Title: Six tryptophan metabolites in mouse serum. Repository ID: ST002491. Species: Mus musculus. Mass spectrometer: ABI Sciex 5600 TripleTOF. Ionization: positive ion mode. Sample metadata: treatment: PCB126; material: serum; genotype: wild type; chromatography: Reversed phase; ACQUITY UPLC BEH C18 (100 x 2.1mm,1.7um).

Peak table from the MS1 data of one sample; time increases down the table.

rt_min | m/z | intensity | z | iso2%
16.83 | 639.4282 | 6.3e2 | - | -
16.83 | 741.4957 | 5.7e2 | - | -
16.83 | 702.5020 | 4.8e2 | - | -
16.83 | 473.3230 | 4.7e2 | - | -
16.83 | 421.3281 | 4.1e2 | - | -
16.87 | 570.4576 | 1.6e3 | - | -
16.87 | 333.2386 | 1.6e3 | - | -
16.87 | 575.4137 | 7.8e2 | - | -
16.87 | 421.2330 | 6.5e2 | - | -
16.87 | 728.4846 | 6.4e2 | - | -
16.87 | 433.2860 | 6.0e2 | - | -
16.87 | 393.2381 | 5.5e2 | - | -
16.87 | 716.5172 | 5.3e2 | - | -
16.87 | 385.2244 | 5.3e2 | - | -
16.87 | 445.2794 | 5.0e2 | - | -
16.87 | 310.2276 | 4.2e2 | - | -
16.87 | 125.9625 | 3.1e2 | - | -
16.91 | 326.3055 | 1.3e3 | 1 | -
16.91 | 348.2881 | 1.2e3 | - | -
16.91 | 267.1608 | 1.2e3 | - | -
16.91 | 327.2321 | 1.2e3 | - | -
16.91 | 351.2405 | 1.1e3 | - | -
16.91 | 531.3871 | 1.1e3 | - | -
16.91 | 311.2565 | 7.3e2 | - | -
16.91 | 350.3266 | 7.2e2 | - | -
16.91 | 445.2741 | 5.8e2 | - | -
16.91 | 347.2370 | 5.5e2 | - | -
16.91 | 345.1930 | 5.2e2 | - | -
16.91 | 429.2489 | 4.8e2 | - | -
16.91 | 771.5095 | 4.8e2 | - | -
16.91 | 801.5565 | 4.7e2 | - | -
16.91 | 344.1761 | 4.6e2 | - | -
16.91 | 235.1567 | 4.6e2 | - | -
16.91 | 333.3012 | 4.3e2 | - | -
16.91 | 452.3936 | 3.1e2 | - | -
16.95 | 439.3827 | 1.9e3 | - | -
16.95 | 377.3267 | 1.8e3 | - | -
16.95 | 536.4073 | 1.4e3 | - | -
16.95 | 421.3529 | 1.3e3 | - | -
16.95 | 494.3582 | 4.4e2 | - | -
16.95 | 397.2639 | 3.6e2 | - | -
17.03 | 680.4863 | 1.7e3 | - | -
17.03 | 705.2881 | 6.8e2 | - | -
17.03 | 412.2910 | 6.8e2 | - | -
17.03 | 415.2309 | 3.8e2 | - | -
17.07 | 497.3431 | 1.3e3 | - | -
17.07 | 606.4507 | 1.1e3 | 1 | -
17.07 | 622.4097 | 1.0e3 | - | -
17.07 | 327.1800 | 6.3e2 | - | -
17.07 | 708.4808 | 6.0e2 | - | -
17.11 | 483.4095 | 1.8e3 | - | -
17.11 | 584.3968 | 1.7e3 | - | -
17.11 | 318.1709 | 1.6e3 | - | -
17.11 | 395.3562 | 1.3e3 | - | -
17.11 | 640.3104 | 1.0e3 | - | -
17.11 | 628.3566 | 9.2e2 | - | -
17.11 | 526.3663 | 8.9e2 | - | -
17.11 | 637.3075 | 6.2e2 | - | -
17.11 | 223.9886 | 4.5e2 | - | -
17.11 | 337.1061 | 4.2e2 | - | -
17.11 | 350.2820 | 4.1e2 | - | -
17.11 | 571.3915 | 3.8e2 | - | -
17.11 | 641.4085 | 3.6e2 | - | -
17.11 | 158.9622 | 3.4e2 | - | -
17.11 | 537.3623 | 2.7e2 | - | -
17.15 | 676.4564 | 1.8e3 | - | -
17.15 | 542.3925 | 1.4e3 | - | -
17.15 | 663.4316 | 8.8e2 | - | -
17.15 | 378.3311 | 7.6e2 | - | -
17.15 | 471.3411 | 7.6e2 | - | -
17.15 | 597.4222 | 6.7e2 | - | -
17.15 | 715.5193 | 6.6e2 | - | -
17.15 | 184.9860 | 6.3e2 | - | -
17.15 | 477.3076 | 6.1e2 | - | -
17.15 | 481.3400 | 5.8e2 | - | -
17.15 | 349.2739 | 5.7e2 | - | -
17.15 | 557.4145 | 5.6e2 | - | -
17.15 | 556.4066 | 4.6e2 | - | -
17.15 | 460.2606 | 3.5e2 | - | -
17.19 | 380.2569 | 5.5e2 | - | -
17.19 | 465.3047 | 5.3e2 | - | -
17.19 | 308.2070 | 4.4e2 | - | -
17.19 | 730.4966 | 4.4e2 | - | -
17.27 | 468.3193 | 1.5e3 | - | -
17.27 | 544.3396 | 1.0e3 | - | -
17.27 | 371.2046 | 9.8e2 | - | -
17.27 | 370.3544 | 9.8e2 | - | -
17.27 | 353.1577 | 9.5e2 | - | -
17.27 | 362.2762 | 8.4e2 | - | -
17.27 | 241.1051 | 7.6e2 | - | -
17.27 | 279.0924 | 7.2e2 | - | -
17.27 | 173.0789 | 4.6e2 | - | -
17.31 | 685.4724 | 2.2e3 | - | -
17.31 | 341.3608 | 2.0e3 | - | -
17.31 | 512.3467 | 1.7e3 | - | -
17.31 | 124.0867 | 1.6e3 | - | -
17.31 | 267.2682 | 1.5e3 | - | -
17.31 | 507.2272 | 1.4e3 | - | -
17.31 | 723.4383 | 1.4e3 | - | -
17.31 | 475.2903 | 1.3e3 | - | -
17.31 | 336.3282 | 1.2e3 | - | -
17.31 | 702.5039 | 1.2e3 | - | -
17.31 | 669.4077 | 1.1e3 | - | -
17.31 | 353.2215 | 1.1e3 | - | -
17.31 | 84.9945 | 1.1e3 | - | -
17.31 | 445.1249 | 9.2e2 | - | -
17.31 | 266.1741 | 8.9e2 | - | -
17.31 | 122.9633 | 8.9e2 | - | -
17.31 | 186.2214 | 7.5e2 | - | -
17.31 | 115.9638 | 7.1e2 | - | -
17.31 | 427.3017 | 6.8e2 | - | -
17.31 | 344.2272 | 6.8e2 | - | -
17.34 | 553.3570 | 2.1e3 | - | -
17.34 | 457.3504 | 1.8e3 | - | -
17.34 | 699.4873 | 1.5e3 | - | -
17.34 | 470.3331 | 1.2e3 | - | -
17.34 | 390.2568 | 1.0e3 | - | -
17.34 | 285.2797 | 9.6e2 | - | -
17.34 | 294.1961 | 8.9e2 | - | -
17.34 | 184.0581 | 7.2e2 | - | -
17.34 | 440.2829 | 7.1e2 | - | -
17.34 | 332.2127 | 6.2e2 | - | -
17.34 | 140.0682 | 5.7e2 | - | -
17.34 | 149.0230 | 3.9e2 | - | -
17.38 | 669.4462 | 1.8e3 | - | -
17.38 | 627.2926 | 1.6e3 | - | -
17.38 | 583.4048 | 1.4e3 | - | -
17.38 | 343.1731 | 1.4e3 | - | -
17.38 | 683.4584 | 1.3e3 | - | -
17.38 | 344.2685 | 1.1e3 | - | -
17.38 | 319.1638 | 1.0e3 | - | -
17.38 | 441.2038 | 9.3e2 | - | -
17.38 | 533.3307 | 9.3e2 | - | -
17.38 | 443.2642 | 6.7e2 | - | -
17.38 | 279.1797 | 6.5e2 | - | -
17.38 | 366.2514 | 6.1e2 | - | -
17.38 | 97.9998 | 5.0e2 | - | -
17.38 | 341.1616 | 5.0e2 | - | -
17.38 | 496.4196 | 4.2e2 | - | -
17.42 | 343.2636 | 2.1e3 | - | -
17.42 | 318.2268 | 1.8e3 | - | -
17.42 | 642.4479 | 1.3e3 | - | -
17.42 | 518.3203 | 9.1e2 | - | -
17.42 | 199.1692 | 9.0e2 | - | -
17.42 | 185.1529 | 8.7e2 | - | -
17.42 | 539.3799 | 7.8e2 | - | -
17.42 | 452.1022 | 7.1e2 | - | -
17.42 | 289.2038 | 3.7e2 | - | -
17.42 | 231.1595 | 3.5e2 | - | -
17.46 | 564.4045 | 1.8e3 | - | -
17.46 | 706.5021 | 1.8e3 | - | -
17.46 | 667.2844 | 9.3e2 | - | -
17.46 | 591.3681 | 8.3e2 | - | -
17.46 | 398.1873 | 5.1e2 | - | -
17.46 | 423.2627 | 5.0e2 | - | -
17.46 | 482.3330 | 4.8e2 | - | -
17.46 | 730.4945 | 4.3e2 | - | -
17.46 | 517.2965 | 4.1e2 | - | -
17.46 | 116.0708 | 3.2e2 | - | -
17.50 | 628.2974 | 7.2e2 | - | -
17.50 | 741.4989 | 7.0e2 | - | -
17.50 | 491.3735 | 6.9e2 | - | -
17.50 | 440.2896 | 6.2e2 | - | -
17.50 | 621.4258 | 5.9e2 | - | -
17.50 | 78.9987 | 3.7e2 | - | -
17.54 | 552.4018 | 9.9e2 | - | -
17.54 | 316.1820 | 4.7e2 | - | -
17.58 | 280.1781 | 2.7e2 | - | -
17.62 | 403.2823 | 1.3e3 | - | -
17.62 | 493.8558 | 4.6e2 | - | -
17.62 | 394.3010 | 2.8e2 | - | -
17.62 | 373.1849 | 2.4e2 | - | -
17.66 | 553.2555 | 1.4e3 | - | -
17.66 | 576.3339 | 1.0e3 | - | -
17.66 | 409.2384 | 8.9e2 | - | -
17.66 | 362.2769 | 6.0e2 | - | -
17.66 | 509.3336 | 5.8e2 | - | -
17.66 | 337.1057 | 3.8e2 | - | -
17.66 | 639.4349 | 3.2e2 | - | -
17.66 | 757.5280 | 3.0e2 | - | -
17.66 | 139.9870 | 2.4e2 | - | -
17.70 | 361.2738 | 1.2e3 | - | -
17.70 | 339.1160 | 7.3e2 | - | -
17.70 | 138.9755 | 6.3e2 | - | -
17.70 | 303.2311 | 6.2e2 | - | -
17.70 | 367.3362 | 6.1e2 | - | -
17.70 | 480.2799 | 5.7e2 | - | -
17.70 | 445.2436 | 5.7e2 | - | -
17.70 | 184.9857 | 5.6e2 | - | -
17.70 | 715.5172 | 4.8e2 | - | -
17.70 | 287.1479 | 3.8e2 | - | -
17.70 | 173.0796 | 3.6e2 | - | -
17.70 | 141.9584 | 3.5e2 | - | -
17.70 | 239.0908 | 3.4e2 | - | -
17.70 | 663.4309 | 3.3e2 | - | -
17.70 | 405.2865 | 3.2e2 | - | -
17.70 | 154.9666 | 2.6e2 | - | -
17.70 | 110.0083 | 2.3e2 | - | -
17.74 | 512.4679 | 1.2e3 | - | -
17.74 | 380.2584 | 4.6e2 | - | -
17.74 | 304.1760 | 3.6e2 | - | -
17.74 | 267.1623 | 2.9e2 | - | -
17.74 | 485.2391 | 2.7e2 | - | -
17.74 | 130.1591 | 2.3e2 | - | -
17.78 | 313.2743 | 1.1e3 | - | -
17.78 | 440.2849 | 4.5e2 | - | -
17.82 | 327.2181 | 2.1e3 | - | -
17.82 | 359.1678 | 1.8e3 | - | -
17.82 | 221.1539 | 1.3e3 | - | -
17.82 | 645.3006 | 1.2e3 | - | -
17.82 | 644.4576 | 1.0e3 | - | -
17.82 | 659.2534 | 8.9e2 | - | -
17.82 | 410.2779 | 8.2e2 | - | -
17.82 | 235.1682 | 7.6e2 | - | -
17.82 | 310.2279 | 7.0e2 | - | -
17.82 | 376.1702 | 7.0e2 | - | -
17.82 | 382.2786 | 6.8e2 | - | -
17.82 | 385.3462 | 6.7e2 | - | -
17.82 | 585.2810 | 5.9e2 | - | -
17.82 | 540.3440 | 5.7e2 | - | -
17.82 | 223.9892 | 5.2e2 | - | -
17.82 | 716.5143 | 4.8e2 | - | -
17.82 | 697.4708 | 4.7e2 | - | -
17.82 | 340.1147 | 4.4e2 | - | -
17.82 | 265.2535 | 4.2e2 | - | -
17.82 | 674.5041 | 4.0e2 | - | -
17.82 | 556.4043 | 3.9e2 | - | -
17.82 | 145.9540 | 3.9e2 | - | -
17.82 | 493.8632 | 3.9e2 | - | -
17.82 | 465.3082 | 3.6e2 | - | -
17.82 | 650.4142 | 2.9e2 | - | -
17.82 | 286.1347 | 2.6e2 | - | -
17.86 | 628.1935 | 2.2e3 | 1 | 42
17.86 | 338.3419 | 2.0e3 | 1 | -
17.86 | 599.4361 | 1.6e3 | - | -
17.86 | 368.2663 | 1.5e3 | - | -
17.86 | 353.1587 | 1.5e3 | - | -
17.86 | 484.3505 | 1.4e3 | - | -
17.86 | 351.2383 | 1.3e3 | - | -
17.86 | 634.1526 | 1.3e3 | - | -
17.86 | 584.4074 | 1.3e3 | - | -
17.86 | 243.8849 | 1.2e3 | - | -
17.86 | 625.4162 | 1.1e3 | 1 | -
17.86 | 319.1602 | 1.1e3 | - | -
17.86 | 347.2421 | 1.1e3 | - | -
17.86 | 401.2149 | 9.0e2 | - | -
17.86 | 665.2678 | 8.8e2 | - | -
17.86 | 217.1052 | 8.5e2 | - | -
17.86 | 274.2740 | 8.3e2 | - | -
17.86 | 365.1620 | 8.2e2 | - | -
17.86 | 498.3328 | 7.6e2 | - | -
17.86 | 354.2477 | 7.4e2 | - | -
17.86 | 620.2874 | 7.2e2 | - | -
17.86 | 707.4554 | 6.7e2 | - | -
17.86 | 305.1582 | 6.6e2 | - | -
17.86 | 554.3632 | 5.9e2 | - | -
17.86 | 67.0212 | 5.3e2 | - | -
17.86 | 447.3444 | 4.9e2 | - | -
17.86 | 118.0857 | 4.9e2 | - | -
17.86 | 543.3938 | 4.6e2 | - | -
17.86 | 231.1596 | 3.8e2 | - | -
17.86 | 425.1710 | 3.3e2 | - | -
17.86 | 53.0156 | 3.2e2 | - | -
17.86 | 309.6939 | 3.2e2 | - | -
17.86 | 483.2499 | 3.2e2 | - | -
17.86 | 369.2293 | 3.0e2 | - | -
17.90 | 309.2270 | 1.6e3 | - | -
17.90 | 580.2975 | 1.1e3 | - | -
17.90 | 598.3855 | 9.6e2 | - | -
17.90 | 342.3573 | 7.3e2 | - | -
17.90 | 455.3062 | 7.1e2 | - | -
17.90 | 744.5154 | 6.5e2 | - | -
17.90 | 571.3900 | 3.9e2 | - | -
17.90 | 613.4155 | 3.7e2 | - | -
17.90 | 135.9256 | 3.6e2 | - | -
17.90 | 55.0085 | 3.4e2 | - | -
17.90 | 344.2287 | 3.1e2 | - | -
17.90 | 527.3081 | 2.7e2 | - | -
17.94 | 518.3230 | 2.1e3 | - | -
17.94 | 597.3022 | 1.7e3 | - | -
17.94 | 497.3436 | 1.5e3 | - | -
17.94 | 547.3477 | 1.5e3 | - | -
17.94 | 544.3369 | 1.1e3 | - | -
17.94 | 523.3536 | 8.8e2 | - | -
17.94 | 489.3026 | 8.1e2 | - | -
17.94 | 284.2927 | 6.6e2 | - | -
17.94 | 605.3864 | 4.7e2 | - | -
17.94 | 158.9611 | 4.6e2 | - | -
17.94 | 601.4350 | 4.6e2 | - | -
17.94 | 308.2088 | 4.0e2 | - | -
17.98 | 633.1459 | 7.4e2 | - | -
17.98 | 339.3477 | 6.0e2 | - | -
17.98 | 354.3368 | 3.5e2 | - | -
17.98 | 377.3241 | 3.3e2 | - | -
17.98 | 84.9595 | 2.4e2 | - | -
18.02 | 451.2894 | 5.1e2 | - | -
18.02 | 612.4035 | 3.9e2 | - | -
18.02 | 99.9686 | 3.6e2 | - | -
18.02 | 299.1842 | 3.5e2 | - | -
18.02 | 424.2905 | 2.7e2 | - | -
18.02 | 356.2806 | 2.6e2 | - | -
18.02 | 370.3539 | 2.5e2 | - | -
18.02 | 101.0593 | 2.4e2 | - | -
18.06 | 677.2225 | 8.3e2 | - | -
18.06 | 598.3082 | 7.1e2 | - | -
18.06 | 437.2717 | 6.1e2 | - | -
18.06 | 330.1302 | 5.9e2 | - | -
18.06 | 556.3685 | 5.8e2 | - | -
18.06 | 385.2941 | 3.9e2 | - | -
18.06 | 130.1589 | 3.7e2 | - | -
18.06 | 499.3257 | 3.6e2 | - | -
18.06 | 457.2344 | 3.5e2 | - | -
18.06 | 587.4210 | 2.9e2 | - | -
18.06 | 140.9952 | 2.5e2 | - | -
18.06 | 239.1492 | 2.4e2 | - | -
18.10 | 463.3265 | 2.7e2 | - | -
18.10 | 559.4232 | 2.5e2 | - | -
18.22 | 619.2830 | 2.1e3 | - | -
18.22 | 352.1702 | 1.7e3 | - | -
18.22 | 367.2095 | 1.7e3 | - | -
18.22 | 621.4183 | 1.6e3 | 1 | -
18.22 | 353.1630 | 1.5e3 | - | -
18.22 | 125.1315 | 1.0e3 | - | -
18.22 | 421.2336 | 1.0e3 | - | -
18.22 | 616.4606 | 9.0e2 | - | -
18.22 | 385.3353 | 8.6e2 | - | -
18.22 | 741.4899 | 7.3e2 | - | -
18.22 | 363.1634 | 7.3e2 | - | -
18.26 | 185.1533 | 1.9e3 | - | -
18.26 | 277.2163 | 1.9e3 | - | -
18.26 | 426.3068 | 1.7e3 | - | -
18.26 | 477.3084 | 1.7e3 | - | -
18.26 | 171.1374 | 1.6e3 | - | -
18.26 | 366.3725 | 1.5e3 | - | -
18.26 | 558.4186 | 1.4e3 | - | -
18.26 | 165.1282 | 1.4e3 | - | -
18.26 | 517.3074 | 1.3e3 | - | -
18.26 | 270.2809 | 1.3e3 | - | -
18.26 | 189.1641 | 1.3e3 | - | -
18.26 | 316.1803 | 1.3e3 | - | -
18.26 | 376.3206 | 1.3e3 | - | -
18.26 | 175.1480 | 1.2e3 | - | -
18.26 | 167.1426 | 1.1e3 | - | -
18.26 | 181.1593 | 1.1e3 | - | -
18.26 | 702.4976 | 1.0e3 | - | -
18.26 | 481.3018 | 9.1e2 | - | -
18.26 | 153.1258 | 8.9e2 | - | -
18.26 | 485.3523 | 8.8e2 | - | -
18.26 | 405.1551 | 8.8e2 | - | -
18.26 | 575.3382 | 8.8e2 | - | -
18.26 | 211.1328 | 7.6e2 | - | -
18.26 | 482.4045 | 7.2e2 | - | -
18.26 | 380.2603 | 7.1e2 | - | -
18.26 | 244.1921 | 6.8e2 | - | -
18.26 | 503.3161 | 6.5e2 | - | -
18.26 | 313.9057 | 6.5e2 | - | -
18.26 | 641.4068 | 5.5e2 | - | -
18.30 | 360.2188 | 2.1e3 | - | -
18.30 | 266.1729 | 2.0e3 | - | -
18.30 | 546.3566 | 1.6e3 | - | -
18.30 | 415.2321 | 1.5e3 | - | -
18.30 | 522.3534 | 1.3e3 | - | -
18.30 | 419.1200 | 1.2e3 | - | -
18.30 | 641.3832 | 1.2e3 | - | -
18.30 | 497.2783 | 1.1e3 | - | -
18.30 | 169.1217 | 1.1e3 | - | -
18.30 | 337.2743 | 1.0e3 | - | -
18.30 | 700.4500 | 9.8e2 | - | -
18.30 | 399.2499 | 9.2e2 | - | -
18.30 | 352.2339 | 9.1e2 | - | -
18.30 | 563.4430 | 8.8e2 | - | -
18.30 | 382.2442 | 8.1e2 | - | -
18.30 | 251.1248 | 8.1e2 | - | -
18.30 | 324.2000 | 7.9e2 | - | -
18.30 | 440.3223 | 7.7e2 | - | -
18.30 | 274.1722 | 7.6e2 | - | -
18.30 | 628.4971 | 6.9e2 | - | -
18.30 | 151.1108 | 6.8e2 | - | -
18.30 | 405.2884 | 6.5e2 | - | -
18.30 | 85.9406 | 6.4e2 | - | -
18.30 | 294.1945 | 4.8e2 | - | -
18.30 | 186.2219 | 4.7e2 | - | -
18.30 | 136.1120 | 4.3e2 | - | -
18.33 | 251.1839 | 1.5e3 | - | -
18.33 | 743.5133 | 1.4e3 | - | -
18.33 | 371.3162 | 1.2e3 | - | -
18.33 | 432.2737 | 1.0e3 | - | -
18.33 | 468.3210 | 8.8e2 | - | -
18.33 | 313.1426 | 8.4e2 | - | -
18.33 | 542.3233 | 7.5e2 | - | -
18.33 | 348.2021 | 5.9e2 | - | -
18.37 | 413.2656 | 2.1e3 | 1 | -
18.37 | 391.2845 | 2.0e3 | 1 | -
18.37 | 453.3065 | 1.3e3 | - | -
18.37 | 420.3190 | 1.1e3 | - | -
18.37 | 195.1007 | 4.9e2 | - | -
18.41 | 265.2525 | 2.1e3 | - | -
18.41 | 540.4474 | 1.6e3 | - | -
18.41 | 501.3779 | 1.6e3 | - | -
18.41 | 338.2189 | 8.7e2 | - | -
